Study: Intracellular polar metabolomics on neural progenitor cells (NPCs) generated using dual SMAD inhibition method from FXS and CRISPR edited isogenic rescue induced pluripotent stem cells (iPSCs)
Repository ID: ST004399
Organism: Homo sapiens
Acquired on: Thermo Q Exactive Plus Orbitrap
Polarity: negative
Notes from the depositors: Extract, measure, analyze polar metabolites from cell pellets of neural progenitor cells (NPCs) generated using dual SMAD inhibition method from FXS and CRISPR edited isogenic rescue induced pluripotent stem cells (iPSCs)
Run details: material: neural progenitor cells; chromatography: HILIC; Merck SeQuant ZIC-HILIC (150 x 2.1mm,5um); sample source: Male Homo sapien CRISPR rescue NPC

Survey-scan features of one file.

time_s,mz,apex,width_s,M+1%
520,124.050,3.6e5,6,-
520,202.073,2.5e5,4,-
520,186.025,2.1e5,11,-
520,343.076,1.6e5,8,-
520,223.082,8.8e4,3,-
520,315.069,8.6e4,10,-
520,306.111,8.3e4,3,-
520,331.046,9.7e4,11,-
522,315.081,5.0e5,8,12
522,137.023,2.8e5,10,-
522,110.984,2.7e5,14,-
522,468.129,2.3e5,12,20
522,75.027,1.9e5,14,-
522,371.071,1.8e5,7,-
522,252.100,1.1e5,4,-
522,253.084,9.5e4,4,-
522,241.073,7.5e4,4,-
522,489.143,8.4e4,14,-
523,329.112,8.6e5,8,-
523,181.013,4.7e5,13,-
523,96.992,2.5e5,16,-
523,97.181,1.9e5,11,-
523,247.039,1.3e5,4,-
523,311.101,1.0e5,3,-
523,221.154,7.5e4,6,-
523,117.054,7.4e4,6,-
524,120.055,7.6e5,10,-
524,105.045,7.0e5,10,-
524,123.055,6.7e5,10,-
524,150.066,6.3e5,10,-
524,137.034,5.4e5,10,-
524,147.067,5.0e5,10,-
524,177.077,3.9e5,7,-
524,146.102,3.3e5,6,-
524,228.089,2.7e5,4,-
524,138.019,1.6e5,20,-
524,232.083,1.3e5,4,-
524,229.084,1.3e5,8,-
524,224.094,1.2e5,7,-
524,226.073,1.2e5,4,-
